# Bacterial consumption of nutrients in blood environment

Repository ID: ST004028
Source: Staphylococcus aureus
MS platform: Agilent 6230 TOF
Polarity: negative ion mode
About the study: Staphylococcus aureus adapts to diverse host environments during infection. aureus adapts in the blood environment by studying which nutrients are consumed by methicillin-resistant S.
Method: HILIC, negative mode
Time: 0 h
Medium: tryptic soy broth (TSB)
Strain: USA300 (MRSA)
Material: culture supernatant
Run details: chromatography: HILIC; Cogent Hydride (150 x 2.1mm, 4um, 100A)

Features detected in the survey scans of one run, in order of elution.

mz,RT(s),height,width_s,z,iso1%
526.310,307,1.5e4,6,-,-
565.286,307,1.3e4,5,-,-
774.427,307,1.2e4,4,-,-
704.386,307,1.1e4,5,-,-
762.418,307,1.1e4,5,-,-
748.404,307,1.0e4,4,-,-
679.349,307,1.0e4,4,-,-
1122.618,307,7.6e3,5,-,-
670.410,308,3.3e4,5,-,-
536.278,308,2.8e4,10,-,-
702.401,308,1.5e4,4,-,-
843.478,308,1.3e4,5,-,-
601.351,309,4.1e4,6,-,-
437.211,309,4.0e4,5,-,-
615.367,309,3.3e4,4,-,-
767.464,309,1.9e4,4,-,-
397.244,310,4.5e4,4,-,-
437.268,310,2.9e4,8,-,-
557.315,310,2.4e4,12,-,-
427.242,310,1.9e4,4,-,-
272.159,310,1.3e4,5,-,-
304.150,311,4.6e4,6,-,-
284.160,311,4.5e4,4,-,-
248.039,311,4.0e4,7,-,-
189.088,311,3.5e4,4,-,-
274.139,311,2.4e4,4,-,-
281.112,311,1.3e4,5,-,-
337.063,311,7.4e3,6,-,-
214.032,312,5.4e4,4,-,-
236.014,312,4.1e4,5,-,-
304.001,312,3.9e4,5,-,-
371.989,312,3.3e4,5,-,-
162.067,312,3.0e4,4,-,-
271.090,312,2.9e4,4,-,-
159.076,312,2.2e4,4,-,-
704.358,312,2.2e4,3,-,-
145.061,312,2.1e4,4,-,-
326.132,312,1.7e4,5,-,-
840.334,312,1.2e4,11,-,-
213.048,312,1.0e4,3,-,-
200.017,312,9.9e3,5,-,-
394.121,312,9.6e3,3,-,-
357.974,312,8.2e3,4,-,-
296.139,312,6.9e3,9,-,-
84.009,312,6.7e3,5,-,-
221.998,312,6.7e3,4,-,-
439.976,313,2.7e4,5,-,-
643.938,313,2.5e4,4,-,-
507.964,313,2.5e4,4,-,-
711.925,313,2.4e4,4,-,-
575.951,313,2.2e4,4,-,-
779.913,313,2.0e4,4,-,-
847.901,313,1.8e4,4,-,-
718.399,313,9.8e3,5,-,-
956.355,313,8.3e3,4,-,-
1092.330,313,7.0e3,4,-,-
996.821,315,4.5e4,38,-,-
1064.808,315,4.1e4,37,1,21
1132.796,315,3.6e4,36,1,24
758.865,315,3.0e4,38,1,15
826.853,315,2.6e4,39,1,21
894.840,315,2.5e4,40,-,-
1098.803,315,1.9e4,6,-,-
1166.791,315,1.8e4,5,1,25
861.349,315,9.3e3,40,-,-
691.380,315,8.9e3,37,2,55
963.331,315,8.7e3,38,-,-
657.386,315,8.6e3,36,-,-
725.374,315,8.6e3,38,-,-
827.356,315,8.0e3,39,2,68
997.323,315,7.4e3,39,-,-
1099.306,315,7.2e3,6,-,-
928.834,316,5.7e4,40,1,19
690.878,316,3.4e4,39,1,14
622.890,316,2.6e4,41,-,-
295.051,316,1.0e4,5,-,-
793.362,316,9.3e3,40,-,-
363.038,316,7.3e3,4,-,-
623.393,316,6.8e3,41,-,-
525.231,317,1.2e4,5,1,31
593.217,317,7.5e3,5,-,-
376.112,317,7.3e3,22,-,-
420.135,317,6.5e3,9,-,-
312.117,318,3.7e4,18,1,16
727.957,318,3.2e4,5,-,-
863.932,318,2.4e4,5,-,-
255.130,318,2.1e4,5,-,-
931.918,318,2.0e4,5,1,23
1135.880,318,1.7e4,5,1,29
1067.893,318,1.7e4,5,-,-
794.400,318,1.6e4,6,-,-
760.407,318,1.5e4,6,-,-
930.376,318,1.4e4,6,1,25
692.420,318,1.3e4,6,-,-
1032.356,318,1.3e4,7,1,30
998.362,318,1.3e4,7,-,-
1066.350,318,1.2e4,7,1,26
292.139,318,1.2e4,7,-,-
527.079,318,9.1e3,5,-,-
1168.331,318,9.1e3,8,-,-
794.890,318,7.9e3,4,-,-
1066.852,318,7.5e3,8,-,-
488.124,318,7.4e3,6,-,-
320.033,319,5.1e4,5,-,-
388.020,319,5.1e4,5,1,14
456.007,319,5.0e4,5,-,-
116.070,319,4.2e4,5,-,-
659.970,319,3.6e4,5,1,17
591.983,319,3.6e4,5,-,-
523.995,319,3.3e4,5,-,-
795.944,319,2.9e4,5,-,-
448.091,319,2.5e4,7,-,-
162.074,319,2.5e4,5,-,-
657.887,319,1.8e4,47,-,-
999.906,319,1.7e4,5,-,-
828.395,319,1.6e4,6,-,-
238.930,319,1.5e4,7,-,-
516.079,319,1.5e4,6,-,-
896.381,319,1.5e4,6,1,18
306.918,319,1.5e4,11,-,-
964.371,319,1.5e4,6,-,-
862.387,319,1.4e4,6,1,23
726.414,319,1.4e4,6,-,-
391.106,319,1.3e4,5,-,-
374.905,319,1.3e4,77,-,-
701.311,319,1.3e4,7,1,37
1100.344,319,1.1e4,8,-,-
1134.336,319,1.1e4,7,2,78
584.066,319,1.0e4,6,-,-
658.426,319,1.0e4,5,-,-
323.118,319,1.0e4,4,-,-
459.092,319,9.8e3,4,-,-
652.054,319,7.5e3,7,-,-
897.927,319,7.2e3,4,-,-
930.864,319,7.2e3,8,-,-
726.896,319,7.1e3,4,-,-
326.133,319,7.1e3,8,-,-
1169.876,319,7.1e3,4,-,-
658.899,319,7.0e3,4,-,-
308.916,319,6.5e3,12,-,-
496.100,319,6.4e3,8,-,-
244.129,320,4.1e4,8,1,13
380.104,320,3.5e4,7,1,18
633.325,320,2.0e4,6,1,43
670.228,320,9.4e3,8,1,39
428.114,320,8.5e3,11,-,-
602.241,320,8.3e3,10,-,-
534.253,320,8.2e3,10,-,-
292.052,320,7.7e3,4,-,-
738.217,320,6.4e3,6,-,-
769.299,320,6.4e3,7,-,-
962.828,322,2.2e4,35,-,-
1030.815,322,2.1e4,37,-,-
1133.297,322,8.3e3,35,-,-
554.904,322,7.1e3,39,-,-
725.875,323,1.6e4,44,1,34
861.850,323,1.1e4,40,-,-
895.343,323,9.8e3,35,-,-
1031.318,323,9.2e3,36,-,-
759.368,323,8.9e3,40,-,-
997.827,323,8.5e3,38,-,-
1065.310,323,7.8e3,29,-,-
929.337,326,8.6e3,37,-,-
1167.293,326,7.2e3,30,-,-
154.973,326,6.8e3,18,-,-
617.153,329,2.4e4,12,1,25
685.142,329,9.7e3,12,1,32
821.839,330,7.8e3,13,-,-
170.042,336,8.2e3,10,-,-
957.814,336,7.9e3,29,-,-
1195.776,336,6.8e3,32,1,58
1025.803,337,7.5e3,35,1,64
1161.779,337,6.8e3,32,-,-
714.843,338,1.3e4,51,-,-
1127.787,338,7.5e3,32,1,53
1059.798,338,6.8e3,33,-,-
850.818,339,9.3e3,42,1,27
753.852,339,8.3e3,37,-,-
1093.791,339,7.4e3,32,-,-
991.810,339,7.1e3,32,1,70
787.847,340,8.8e3,33,-,-
918.806,340,7.1e3,39,-,-
889.827,341,9.2e3,33,-,-
855.836,341,9.0e3,35,-,-
651.872,341,8.7e3,31,-,-
685.864,341,8.3e3,38,-,-
923.823,341,8.0e3,37,-,-
617.877,341,7.9e3,38,-,-
782.830,342,1.1e4,43,-,-
218.934,344,1.7e4,20,-,-
326.132,344,1.5e4,27,-,-
510.880,344,1.3e4,66,-,-
116.927,344,9.9e3,28,-,-
719.860,344,8.4e3,33,1,46
258.144,345,2.2e4,22,1,18
578.868,345,1.4e4,66,-,-
646.855,345,1.3e4,64,1,22
394.119,345,1.1e4,24,-,-
821.840,345,8.0e3,35,-,-
216.933,347,2.4e4,21,-,-
461.150,350,9.8e3,13,-,-
688.960,351,6.9e3,14,-,-
281.035,352,2.3e4,14,-,-
417.011,352,7.6e3,15,-,-
145.060,353,4.4e4,13,1,8
213.048,353,4.3e4,14,1,10
349.026,353,1.2e4,13,-,-
484.998,353,6.5e3,12,-,-
219.097,356,3.0e4,12,-,-
325.062,356,1.6e4,12,-,-
287.086,356,1.1e4,13,-,-
693.409,356,8.0e3,23,-,-
355.074,356,7.4e3,13,-,-
257.074,357,3.1e4,11,1,14
270.144,357,8.7e3,14,-,-
727.407,357,8.5e3,17,-,-
286.102,358,7.7e3,16,-,-
393.050,358,6.5e3,11,-,-
1001.893,359,9.6e3,21,-,-
571.161,359,8.8e3,17,-,-
580.259,359,7.4e3,18,-,-
359.989,359,6.8e3,23,-,-
787.883,359,6.6e3,5,-,-
265.129,360,7.9e3,35,-,-
154.974,360,7.9e3,54,-,-
1069.881,360,7.4e3,22,-,-
442.893,361,1.2e4,94,-,-
661.949,362,4.0e4,21,-,-
295.140,362,3.1e4,30,1,23
797.925,362,2.7e4,21,-,-
435.187,362,2.1e4,18,1,28
551.318,362,1.1e4,21,1,36
330.126,362,9.8e3,13,-,-
226.066,362,8.5e3,17,-,-
156.026,363,5.2e4,22,-,-
503.171,363,2.2e4,19,1,25
88.040,363,2.1e4,23,-,-
230.087,363,8.4e3,7,-,-
865.913,364,1.8e4,22,-,-
224.014,365,3.8e4,23,-,-
729.937,365,3.4e4,21,1,19
199.069,365,1.3e4,18,-,-
933.902,365,1.3e4,23,-,-
323.017,365,9.1e3,19,-,-
938.966,365,8.7e3,18,-,-
292.002,366,1.0e4,22,-,-
464.084,366,9.9e3,21,-,-
384.186,366,7.6e3,22,-,-
1138.439,367,9.3e3,15,1,61
378.917,367,8.2e3,360,-,-
365.054,367,6.8e3,17,-,-
457.987,368,4.8e4,19,1,13
525.974,368,4.0e4,20,1,15
593.962,368,3.9e4,21,-,-
327.077,368,2.8e4,15,-,-
463.053,368,1.8e4,14,-,-
802.990,368,1.6e4,16,-,-
735.002,368,1.6e4,15,-,-
531.040,368,1.5e4,15,-,-
870.977,368,1.3e4,16,-,-
134.045,368,1.1e4,28,-,-
651.918,368,9.7e3,15,-,-
297.068,368,8.9e3,16,-,-
447.958,368,7.5e3,18,-,-
515.945,368,7.2e3,19,-,-
1006.953,368,6.9e3,16,-,-
328.111,369,3.6e4,22,1,19
395.065,369,2.3e4,14,-,-
396.099,369,2.3e4,23,1,20
667.015,369,1.6e4,15,-,-
599.027,369,1.3e4,15,-,-
345.120,369,9.2e3,27,-,-
787.895,369,8.5e3,16,-,-
582.529,369,7.9e3,32,-,-
662.954,369,7.2e3,21,-,-
379.971,369,6.4e3,19,-,-
368.192,370,2.5e4,18,-,-
261.121,370,1.1e4,10,-,-
654.578,370,1.0e4,20,-,-
214.040,370,8.3e3,18,-,-
298.112,371,4.0e4,17,1,18
72.009,371,3.4e4,19,-,-
255.028,371,2.2e4,19,-,-
176.008,371,1.6e4,18,-,-
392.214,371,1.6e4,15,1,24
74.024,371,1.4e4,19,-,-
120.048,371,1.1e4,15,-,-
188.041,371,1.1e4,20,-,-
401.165,371,1.0e4,14,1,33
719.906,371,9.4e3,19,-,-
583.930,371,8.5e3,22,-,-
855.886,371,7.2e3,17,-,-
311.984,371,7.1e3,20,-,-
594.966,371,7.1e3,18,-,-
386.149,371,7.0e3,22,-,-
215.039,371,6.5e3,4,-,-
61.988,372,2.4e4,69,-,-
203.028,372,1.2e4,17,-,-
625.334,372,9.4e3,22,1,52
187.964,372,8.8e3,24,-,-
313.098,372,7.7e3,18,-,-
581.525,374,1.8e4,95,-,-
179.055,374,1.6e4,72,-,-
65.999,374,1.5e4,74,-,-
170.943,374,1.4e4,81,-,-
220.072,374,1.3e4,22,-,-
352.160,374,8.2e3,27,-,-
699.477,375,8.5e3,114,1,61
312.109,375,8.2e3,19,-,-
251.100,375,7.0e3,39,-,-
245.074,376,4.5e4,13,-,-
381.079,376,8.6e3,8,-,-
788.973,376,7.3e3,9,-,-
652.997,376,6.4e3,11,-,-
720.985,377,8.4e3,9,-,-
572.195,379,2.2e4,10,1,28
640.182,379,1.2e4,9,1,39
550.213,379,9.7e3,9,1,37
258.144,379,9.4e3,8,-,-
218.943,379,6.9e3,5,-,-
783.908,380,2.0e4,20,-,-
851.897,380,1.2e4,20,-,-
919.884,380,9.6e3,22,-,-
708.170,380,6.4e3,15,1,40
715.921,381,2.6e4,21,1,19
230.113,381,1.3e4,10,-,-
298.107,381,8.6e3,10,-,-
213.047,382,1.1e4,9,-,-
173.024,383,2.2e4,20,-,-
569.918,383,8.2e3,20,-,-
364.127,383,6.5e3,12,-,-
511.958,384,3.1e4,20,1,18
443.971,385,3.3e4,20,1,13
647.933,385,3.1e4,20,-,-
842.944,385,1.2e4,16,-,-
910.933,385,9.8e3,17,-,-
1037.986,385,8.2e3,8,-,-
307.996,386,5.1e4,19,1,10
375.984,386,4.0e4,20,-,-
579.946,386,3.4e4,21,-,-
774.957,386,1.7e4,15,1,21
706.970,386,1.7e4,17,1,23
638.983,386,1.6e4,16,-,-
570.996,386,1.6e4,16,1,19
367.033,386,1.3e4,15,-,-
57.976,386,1.2e4,87,-,-
301.147,386,1.2e4,17,1,25
299.048,386,1.0e4,16,-,-
354.177,386,8.5e3,26,-,-
369.137,386,6.7e3,18,-,-
978.930,386,6.4e3,15,-,-
284.099,387,1.8e4,19,-,-
189.012,387,9.6e3,22,-,-
833.992,387,7.0e3,11,-,-
503.008,388,1.5e4,16,-,-
84.009,388,1.3e4,52,-,-
766.005,388,7.3e3,14,-,-
435.021,389,1.3e4,14,1,19
637.904,389,8.0e3,21,-,-
705.893,389,7.8e3,23,-,-
501.931,389,7.5e3,21,-,-
433.942,389,6.7e3,20,-,-
378.198,390,9.7e3,20,-,-
1065.926,391,1.3e4,58,-,-
161.993,391,1.1e4,20,-,-
136.981,393,1.5e4,73,-,-
782.537,393,7.6e3,17,1,44
958.973,395,8.7e3,66,-,-
201.050,397,8.7e3,21,-,-
137.968,397,7.1e3,63,-,-
731.895,397,6.5e3,22,-,-
740.491,398,1.4e4,16,1,49
736.477,398,6.5e3,19,1,49
244.128,399,7.0e3,38,-,-
205.081,400,4.2e4,34,-,-
915.594,400,3.2e4,16,1,60
142.011,401,2.2e4,18,-,-
129.975,401,1.7e4,71,-,-
273.069,401,1.3e4,32,-,-
663.908,401,7.2e3,20,-,-
413.110,401,6.4e3,17,-,-
209.998,402,1.6e4,17,-,-
506.334,402,7.0e3,198,-,-
1038.001,402,6.8e3,98,-,-
248.039,403,9.5e3,59,-,-
215.033,403,6.9e3,20,-,-
341.059,403,6.5e3,32,-,-
740.847,404,1.1e4,28,-,-
154.975,404,9.6e3,35,-,-
808.835,404,8.7e3,28,-,-
364.131,405,1.1e4,22,-,-
503.165,405,7.6e3,14,-,-
154.035,405,7.1e3,57,-,-
549.166,407,1.1e4,16,-,-
617.153,407,6.8e3,15,-,-
594.843,407,6.5e3,27,-,-
468.895,408,2.0e4,29,-,-
104.953,408,1.2e4,81,-,-
86.986,408,1.2e4,75,-,-
649.512,409,3.0e4,56,1,45
